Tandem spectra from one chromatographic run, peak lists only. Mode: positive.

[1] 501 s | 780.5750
124.9997 2
146.9823 9
184.0738 100
185.0757 4
206.0172 3
389.3052 11
390.3095 3
597.4812 5
598.4916 2
721.4772 4
722.5436 3

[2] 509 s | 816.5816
86.0970 4
146.9808 5
184.0736 100
185.0764 13
186.0772 6
207.9968 2
570.5121 3
629.5459 20
630.5620 9
631.5624 10
633.5302 3
634.5476 2
753.5914 5
754.5893 3
757.5189 12
758.5109 7
759.5251 2
760.5112 2
813.6132 3
813.6690 2
814.6025 3
816.5869 11

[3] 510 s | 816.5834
86.0962 4
124.9991 3
146.9808 6
184.0730 100
185.0761 10
186.0789 7
207.9986 4
570.5311 3
629.5493 17
630.5502 10
631.5621 8
632.5705 4
633.5228 3
634.5278 3
694.5120 3
753.5893 4
755.5904 4
757.5132 10
758.5146 4
759.5273 3
816.5903 7

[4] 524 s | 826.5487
86.0969 6
146.9809 6
184.0741 100
185.0795 7
563.5362 7
649.5182 12
683.5892 5
709.5137 22
710.5060 13
766.5697 5
768.5931 31
769.5840 28
773.5154 6
824.5520 14

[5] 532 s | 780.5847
146.9812 6
184.0735 100
185.0765 3
206.0189 3
389.3047 18
390.3099 6
392.2939 4
597.4888 4
598.4993 2
598.5510 3
721.4830 4

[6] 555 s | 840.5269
86.0965 3
146.9821 8
184.0733 100
185.0764 5
262.0498 3
577.5181 7
578.5252 3
599.5049 4
653.5511 4
655.5635 17
656.5695 9
657.5795 7
658.5824 2
723.4954 9
724.4968 4
782.5673 16
783.5691 10
837.6271 3
838.6281 6
840.5280 3

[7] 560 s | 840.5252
146.9817 7
184.0733 100
185.0771 8
341.3071 3
577.5191 5
578.5201 2
599.5002 7
600.4998 3
653.5488 5
654.5507 3
655.5659 18
656.5712 10
657.5820 7
658.5879 4
723.4894 9
724.4984 4
782.5696 23
783.5734 8
784.5685 4
837.6203 5
838.6405 5
840.5343 3

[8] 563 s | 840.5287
146.9812 9
184.0734 100
185.0757 6
207.9964 2
262.0508 3
577.5209 6
599.5038 6
653.5547 4
654.5519 3
655.5643 22
656.5696 14
657.5789 10
658.5819 4
697.6131 3
723.4987 6
724.4967 4
782.5666 18
783.5644 9
784.5775 3
837.6189 4
838.6318 5
840.5228 3

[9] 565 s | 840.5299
146.9813 10
184.0732 100
185.0766 8
262.0534 3
341.3111 3
577.5154 5
578.5227 4
599.5049 6
600.5027 3
653.5540 4
655.5640 19
656.5704 10
657.5773 12
658.5858 4
697.6147 3
723.4927 9
724.4912 3
782.5654 19
783.5715 9
784.5799 3
837.6213 4
838.6260 7

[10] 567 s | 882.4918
81.0689 3
104.1066 5
109.0998 7
184.0742 12
283.0196 19
284.0021 4
303.9850 5
305.9803 100
306.9833 19
307.9932 3
341.3049 18
342.3040 3
504.3503 4
577.5168 5
603.5366 6
627.5329 32
628.5418 10
769.5940 3
782.5623 4
822.5849 3
880.4787 4
882.4972 46

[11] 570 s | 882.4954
104.1077 6
146.9814 3
184.0721 6
267.2667 3
283.0168 20
303.9892 3
305.9819 100
306.9807 10
307.9807 5
341.3055 10
505.3441 3
575.4975 3
603.5350 7
627.5359 29
628.5369 7
782.5806 4
811.6123 3
880.5290 3
882.4917 44

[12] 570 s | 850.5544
86.0973 6
146.9810 23
184.0729 41
239.2345 5
275.9703 6
305.9801 8
478.3323 8
504.3464 21
577.5208 16
578.5158 6
599.4963 29
600.5082 10
723.4925 28
724.5018 9
782.5681 100
783.5682 49
784.5742 15
794.6094 6

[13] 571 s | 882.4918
86.0964 3
133.1027 3
184.0709 4
246.9068 3
283.0209 24
303.9883 4
305.9805 100
306.9814 19
307.9799 5
341.3050 12
342.3042 2
577.5173 7
578.5278 3
605.5458 4
627.5322 25
628.5359 5
723.5045 3
783.5836 3
810.5976 2
811.6025 3
880.4986 3
882.4902 33

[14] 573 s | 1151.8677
86.0984 5
146.9816 15
184.0738 100
185.0767 4
198.0898 4
577.5214 8
599.5016 10
600.4995 6
723.4974 22
724.5012 6
753.5881 4
756.5550 6
760.5851 32
761.5938 16
762.5887 6
767.5748 4
768.5809 8
769.5879 4
782.5707 73
783.5680 23
784.5737 11
785.5881 5

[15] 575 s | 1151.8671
146.9801 18
184.0734 100
185.0803 4
577.5237 11
599.4997 12
600.5052 5
601.5058 4
697.4797 5
709.5225 5
723.4916 18
724.4951 8
725.5030 4
756.5575 13
757.5554 8
760.5858 41
761.5886 15
762.5915 5
768.5879 13
769.5948 5
782.5634 72
783.5737 41
784.5704 10

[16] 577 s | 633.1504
223.0637 6
224.0641 2
225.0588 5
267.0004 2
281.0505 3
283.0471 2
285.0096 4
286.0080 3
287.0080 5
299.0631 3
300.0716 2
301.0607 3
343.0122 2
355.0690 3
356.0723 5
357.0694 9
358.0708 3
360.0294 2
361.0246 2
373.1013 4
431.0918 2
633.1492 100

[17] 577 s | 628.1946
73.0466 7
167.0534 6
207.0358 6
223.0626 59
224.0657 8
225.0434 12
267.0002 18
281.0522 24
282.0550 9
285.0095 35
299.0630 30
300.0618 10
301.0619 6
341.0182 7
355.0713 100
356.0712 29
357.0692 12
359.0258 12
360.0284 6
371.0992 10
372.1013 7
429.0919 8

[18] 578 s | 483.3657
184.0721 5
228.2363 9
253.1082 6
255.2348 5
283.2675 11
311.2939 6
483.3656 100

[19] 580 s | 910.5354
104.1045 5
184.0719 13
283.0197 100
284.0027 8
305.9818 95
306.9803 9
341.3016 6
627.5324 9
649.5157 16
650.5259 6
709.5160 5
710.5256 5
723.4888 5
768.6094 5
782.5667 16
783.5752 8
907.5117 7
907.5596 6
907.7106 6
908.5198 12
910.5244 33

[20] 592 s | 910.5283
104.1061 4
146.9805 7
184.0713 12
283.0195 54
284.0025 8
286.9924 7
303.9871 6
305.9805 100
306.9839 14
307.9832 4
341.3064 4
627.5389 5
649.5138 14
650.5189 5
651.5322 3
653.5513 3
654.5469 3
782.5656 9
783.5780 5
907.7802 4
908.5129 10
910.5248 38

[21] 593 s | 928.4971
146.9822 10
184.0734 100
185.0772 10
305.9833 13
324.9989 9
326.0023 2
478.3300 2
599.5193 3
605.5461 3
723.4901 5
724.4924 5
758.5538 3
760.5814 25
761.5850 15
762.5897 3
782.5690 15
783.5707 8
784.5577 5
810.5897 3
882.4991 7
883.5060 3
884.4863 3

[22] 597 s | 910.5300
104.1063 3
146.9811 9
184.0734 6
283.0189 61
284.0211 5
286.9890 3
303.9845 7
305.9811 100
306.9857 16
307.9849 6
603.5320 2
605.5488 4
627.5397 5
628.5223 3
629.5435 3
649.5134 5
723.4952 4
768.5726 3
782.5595 9
783.5688 5
908.5092 11
910.5255 37

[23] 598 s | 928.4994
146.9814 6
184.0733 100
185.0770 7
286.9934 3
305.9814 18
325.0042 8
599.4928 3
627.5268 3
723.5144 2
724.4965 4
760.5820 31
761.5784 14
762.5869 6
782.5648 12
783.5656 9
784.5742 6
785.5874 3
810.5978 4
882.4888 9

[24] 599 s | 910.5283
104.1054 3
184.0743 4
246.9096 3
283.0201 57
284.0026 2
284.0244 4
286.9955 4
303.9919 6
305.9808 100
306.9834 15
307.9819 6
504.3405 3
627.5328 4
628.5369 7
649.5192 12
650.5277 4
652.5315 2
782.5643 8
783.5701 4
907.5087 5
908.5095 17
910.5201 29

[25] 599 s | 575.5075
334.2899 6
572.4166 6
572.5181 5
573.4974 100
575.5124 48

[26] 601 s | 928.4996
146.9822 5
184.0733 100
185.0759 6
286.9906 5
303.9898 3
305.9797 20
306.9785 3
324.9995 5
599.5059 4
600.5044 3
723.4965 6
725.5034 4
760.5834 26
761.5904 13
762.5870 6
782.5707 14
783.5652 5
784.5818 5
785.5883 3
810.5956 5
882.4995 7
883.4922 3

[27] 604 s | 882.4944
146.9823 3
184.0740 3
283.0191 14
303.9839 4
305.9814 100
306.9833 15
307.9786 2
341.3025 5
504.3510 2
577.5176 3
603.5370 5
627.5313 9
810.5972 2
880.4956 4
882.4960 29

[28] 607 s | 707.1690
184.0737 6
223.0630 9
224.0654 3
225.0593 3
281.0517 3
282.0527 4
285.0110 5
299.0590 4
300.0645 4
301.0627 4
343.0168 4
355.0714 8
356.0717 10
357.0667 14
358.0676 4
359.0277 2
360.0304 2
361.0275 4
371.0996 4
431.0841 5
432.0874 3
707.1680 100

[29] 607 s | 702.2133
149.0437 10
184.0734 29
223.0655 57
224.0634 12
225.0434 24
266.9984 19
281.0536 25
285.0107 29
286.0084 11
297.0807 13
299.0632 41
300.0618 14
301.0619 10
339.2869 35
341.0190 24
355.0712 100
356.0692 44
357.0697 23
359.0289 44
371.0998 21
372.0976 10
429.0880 28

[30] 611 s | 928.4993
146.9809 9
184.0741 100
185.0798 5
303.9855 3
305.9818 15
306.9835 6
577.5262 3
723.4915 6
724.5001 4
756.5457 3
757.5563 3
758.5576 3
760.5853 31
761.5870 17
762.6059 4
782.5683 16
783.5609 6
784.5773 5
882.4862 6
883.5029 4
884.4951 3
924.8023 3

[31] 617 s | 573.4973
181.0841 6
184.0739 10
554.5014 5
571.4202 11
571.4766 13
573.4979 100

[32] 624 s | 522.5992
184.0726 34
522.5989 100

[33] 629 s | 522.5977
184.0741 37
351.1398 5
520.5336 5
522.5981 100

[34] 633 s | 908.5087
104.1093 3
184.0742 4
283.0204 30
284.0276 4
286.9893 3
289.9910 5
303.9865 5
305.9814 100
306.9819 21
307.9775 4
535.2531 3
603.5389 3
605.5470 3
627.5330 4
649.5163 3
906.5138 3
908.5060 28

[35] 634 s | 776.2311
73.0469 8
149.0445 8
184.0733 47
223.0640 27
225.0438 7
266.9996 11
281.0528 21
285.0092 18
297.0819 10
299.0621 26
300.0628 9
341.0194 17
355.0700 100
356.0715 34
357.0689 19
359.0291 27
360.0289 9
371.1017 33
372.1013 10
429.0897 18
430.0891 10
445.1224 8

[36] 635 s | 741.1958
73.0475 10
147.0663 24
149.0452 27
167.0551 15
184.0737 100
221.0846 21
225.0433 17
239.0953 17
281.0511 53
282.0501 11
299.0626 64
300.0629 19
301.0606 8
341.0186 23
342.0168 8
344.9787 9
355.0702 16
359.0288 33
360.0309 11
415.0397 26
416.0354 8
429.0894 10

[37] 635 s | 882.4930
104.1080 4
184.0748 6
217.1060 4
283.0187 30
284.9967 4
303.9860 8
305.9810 100
306.9815 21
504.3340 4
577.5139 6
603.5385 6
625.5247 3
627.5311 10
880.4785 9
882.4898 49

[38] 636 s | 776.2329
146.9811 6
149.0450 5
184.0733 100
185.0789 8
207.0348 5
223.0639 20
225.0451 6
266.9995 11
281.0514 12
285.0083 14
297.0850 5
299.0639 25
341.0198 9
355.0710 58
356.0706 24
357.0690 12
359.0293 17
360.0311 8
371.1015 14
372.1003 9
429.0889 11
773.6223 7

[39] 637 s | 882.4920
95.0838 4
104.1068 4
133.1003 4
184.0739 6
217.1053 6
283.0197 27
303.9859 6
305.9801 100
306.9827 10
307.9908 4
627.5303 8
812.5936 3
882.4892 35

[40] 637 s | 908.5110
104.1077 5
184.0749 5
281.9824 2
283.0205 15
284.0180 2
286.9942 2
303.9844 4
305.9808 100
306.9814 14
307.9849 4
649.5202 4
908.5036 32

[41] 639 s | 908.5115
283.0188 28
289.9866 3
303.9853 6
305.9156 3
305.9813 100
306.9813 16
307.9877 5
628.5349 3
649.5215 5
723.4953 4
906.4995 3
908.5072 31

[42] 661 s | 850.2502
149.0450 6
223.0636 18
266.9989 8
281.0516 18
285.0095 14
297.0824 11
299.0620 26
300.0649 7
341.0175 16
342.0210 6
355.0702 100
356.0713 32
357.0685 19
359.0287 26
360.0289 8
371.1006 40
372.1016 15
373.0947 10
415.0352 6
429.0885 27
430.0906 13
445.1176 16

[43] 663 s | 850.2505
149.0443 7
223.0641 23
225.0426 6
266.9987 11
281.0520 17
285.0101 16
297.0821 8
299.0620 29
300.0644 6
341.0169 14
355.0700 100
356.0701 37
357.0691 21
359.0295 23
360.0307 8
361.0312 6
371.1012 39
372.1026 11
415.0369 6
429.0882 23
430.0902 10
445.1212 8

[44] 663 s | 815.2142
147.0640 9
149.0461 14
167.0573 6
184.0740 100
221.0844 12
225.0438 8
239.0953 26
266.9948 8
281.0524 29
282.0522 12
283.0486 7
285.0117 16
299.0626 25
300.0624 10
341.0171 7
355.0707 61
356.0697 22
357.0732 9
359.0312 17
415.0386 9
628.5395 6
813.6011 5

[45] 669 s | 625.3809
393.9716 3
413.9776 2
455.9886 3
475.9940 3
477.9899 4
540.0064 12
558.0172 3
622.0287 100
623.0315 26

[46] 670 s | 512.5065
115.9651 4
123.0407 4
135.0851 4
137.0585 4
185.0109 4
193.0815 4
226.2189 10
253.2610 14
254.2481 87
255.2509 26
256.2629 19
271.2750 16
281.2949 14
282.2805 100
283.2716 19
299.3049 20
300.3131 4
310.3087 12
311.3162 5
509.2558 4
509.5037 5
512.5049 8

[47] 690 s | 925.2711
149.0451 8
223.0633 18
267.0001 9
281.0522 13
285.0090 9
297.0818 11
299.0615 25
300.0623 7
341.0171 15
355.0703 100
356.0710 33
357.0691 22
359.0281 31
360.0310 11
361.0266 7
371.1014 53
372.1011 16
373.0964 10
429.0888 38
430.0912 18
431.0897 9
445.1199 17

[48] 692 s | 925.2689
223.0634 19
266.9992 10
281.0503 17
282.0495 8
285.0101 11
297.0793 7
299.0620 26
300.0625 8
341.0185 25
355.0704 100
356.0714 32
357.0702 26
359.0298 34
360.0295 8
371.1014 38
372.1020 17
373.0948 10
429.0897 35
430.0894 15
431.0883 9
445.1201 14
446.1225 8

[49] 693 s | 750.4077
184.0731 13
185.0788 3
606.5571 3
693.3521 4
709.3827 100
709.5157 3
710.3892 47
711.3778 43
712.3874 11

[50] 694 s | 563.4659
111.0415 2
123.0409 2
149.0973 3
153.0557 10
177.0889 2
181.0466 7
191.1070 4
209.1171 100
210.1211 9
219.1059 3
237.1114 65
238.1171 9
251.1245 3
255.1230 3
265.1817 3
282.2777 4
293.1739 3
309.3320 2
310.3103 8
507.4030 3
560.5226 4
561.3823 5

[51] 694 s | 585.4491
529.3896 4
530.3922 2
558.0400 2
585.4495 100

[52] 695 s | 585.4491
529.3916 5
558.0200 4
585.4518 100

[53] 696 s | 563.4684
153.0552 19
163.1108 7
181.0495 9
191.1056 12
209.1181 100
210.1215 27
237.1121 90
238.1159 10
265.1767 5
282.2794 23
283.2796 5
293.1705 8
299.3070 9
309.3270 9
310.3139 14
327.3394 5
560.5226 11
561.2961 5
561.3248 8
561.3988 29

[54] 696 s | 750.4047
184.0742 9
441.2304 2
693.3430 3
693.3903 2
709.3813 100
710.3845 45
711.3781 47
712.3807 23

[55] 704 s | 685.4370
685.4384 100

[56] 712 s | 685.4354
683.5838 1
685.4363 100

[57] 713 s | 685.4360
685.4359 100

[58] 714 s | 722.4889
439.2044 2
495.2662 14
496.2683 5
551.3292 16
552.3311 7
607.3917 14
608.3953 6
663.4519 10
664.4548 5
685.4365 100
686.4387 30

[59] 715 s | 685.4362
685.4359 100

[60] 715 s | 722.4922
439.2051 2
495.2660 12
496.2713 4
551.3298 13
552.3315 5
607.3919 13
608.3932 7
663.4536 9
664.4567 4
685.4360 100
686.4397 29

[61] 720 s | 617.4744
247.9331 8
270.9778 7
290.0053 8
329.9625 6
330.9462 6
331.9561 14
349.9645 15
351.9580 11
393.9691 19
413.9760 11
414.9677 6
415.9847 11
455.9881 24
457.9812 13
475.9911 25
477.9887 41
540.0069 100
558.0148 32
559.5192 90
560.5189 34
561.5243 11
615.5829 10

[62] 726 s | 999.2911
223.0649 10
266.9974 6
281.0486 19
285.0120 11
297.0866 7
299.0612 11
300.0541 4
341.0174 9
355.0696 100
356.0715 28
357.0668 17
358.0595 5
359.0302 25
360.0309 10
371.1035 38
372.1064 16
429.0877 30
430.0915 12
431.0857 5
445.1204 9
446.1250 7
447.1121 5

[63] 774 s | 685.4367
683.4455 4
685.4354 100

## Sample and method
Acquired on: maXis
Run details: a blank or control run
Extract: ethanol
Material: food
Method: C18 RP-UPLC, Bruker maXis Impact QTOF
Project: ONR - Human Diet - QTOF
